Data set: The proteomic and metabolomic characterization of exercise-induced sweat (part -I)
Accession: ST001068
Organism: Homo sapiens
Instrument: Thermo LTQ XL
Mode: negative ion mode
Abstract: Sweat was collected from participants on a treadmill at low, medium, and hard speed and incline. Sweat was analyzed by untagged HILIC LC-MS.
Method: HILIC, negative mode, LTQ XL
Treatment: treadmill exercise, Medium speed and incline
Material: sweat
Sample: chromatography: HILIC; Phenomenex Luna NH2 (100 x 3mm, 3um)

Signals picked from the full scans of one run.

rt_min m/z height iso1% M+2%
16.97 257.071 3.2e4 - -
17.01 129.056 3.2e4 - -
17.01 257.070 4.1e4 - -
17.14 186.812 3.4e4 - -
17.16 128.960 3.3e4 - -
17.16 100.961 3.9e4 - -
17.27 129.056 3.0e4 - -
17.30 128.960 4.0e4 - -
17.30 135.030 3.4e4 - -
17.35 257.070 3.3e4 - -
17.39 129.056 2.9e4 - -
17.43 129.056 2.5e4 - -
17.45 257.070 3.1e4 - -
17.48 128.960 3.3e4 - -
17.48 129.057 2.5e4 - -
17.56 186.809 2.7e4 - -
17.66 128.960 4.0e4 - -
17.74 257.070 4.1e4 - -
17.92 128.960 3.0e4 - -
17.92 257.070 2.7e4 - -
18.02 128.960 3.2e4 - -
18.05 257.070 4.5e4 - -
18.05 129.056 2.8e4 - -
18.06 186.808 3.4e4 - -
18.11 257.071 3.4e4 - -
18.12 129.056 2.5e4 - -
18.19 186.813 3.2e4 - -
18.22 129.055 2.4e4 - -
18.23 257.069 2.5e4 - -
18.26 100.961 4.7e4 - -
18.30 257.072 3.3e4 - -
18.31 128.960 3.7e4 - -
18.33 186.793 2.9e4 - -
18.40 100.961 3.5e4 - -
18.41 257.070 3.3e4 - -
18.42 128.960 2.7e4 - -
18.42 129.057 2.5e4 - -
18.44 186.791 4.2e4 - -
18.46 100.961 3.5e4 - -
18.46 128.960 3.3e4 - -
18.46 257.071 3.2e4 - -
18.52 257.070 3.3e4 - -
18.58 257.070 3.5e4 - -
18.60 100.961 3.6e4 - -
18.62 186.787 2.9e4 - -
18.70 257.070 4.1e4 - -
18.72 128.960 3.6e4 - -
18.79 100.961 3.5e4 - -
18.80 128.960 4.1e4 - -
18.86 128.960 3.9e4 - -
18.90 257.070 4.0e4 - -
19.01 100.961 3.8e4 - -
19.05 186.813 2.9e4 - -
19.08 257.070 2.9e4 - -
19.09 100.961 4.0e4 - -
19.13 186.808 2.8e4 - -
19.23 257.070 3.3e4 - -
19.28 186.814 2.9e4 - -
19.34 100.961 2.7e4 - -
19.34 128.960 4.2e4 - -
19.36 257.069 3.5e4 - -
19.43 100.961 3.8e4 - -
19.47 186.811 3.1e4 - -
19.48 129.056 2.6e4 - -
19.56 106.041 2.4e5 - -
19.57 257.070 4.1e4 - -
19.62 100.961 4.2e4 - -
19.65 186.804 3.4e4 - -
19.69 128.960 3.2e4 - -
19.76 186.805 4.0e4 - -
19.76 186.822 3.3e4 - -
19.77 257.071 3.6e4 - -
19.79 186.835 1.9e4 - -
19.82 128.960 4.3e4 - -
19.88 186.809 2.8e4 - -
19.92 128.960 3.0e4 - -
20.01 100.961 3.7e4 - -
20.01 128.960 3.9e4 - -
20.15 128.960 3.5e4 - -
20.24 129.056 2.1e4 - -
20.24 193.054 2.8e4 - -
20.26 186.807 3.0e4 - -
20.28 257.070 4.0e4 - -
20.28 100.961 3.7e4 - -
20.36 186.813 2.7e4 - -
20.39 128.960 3.7e4 - -
20.46 135.031 2.8e4 - -
20.47 128.036 1.8e4 - -
20.52 186.811 3.7e4 - -
20.56 100.961 3.3e4 - -
20.57 257.069 3.4e4 - -
20.57 186.798 2.5e4 - -
20.60 257.070 4.0e4 - -
20.60 128.960 3.8e4 - -
20.64 129.056 2.2e4 - -
20.71 128.960 3.5e4 - -
20.75 100.961 3.3e4 - -
20.75 128.960 3.8e4 - -
20.84 186.798 2.9e4 - -
20.90 186.800 2.9e4 - -
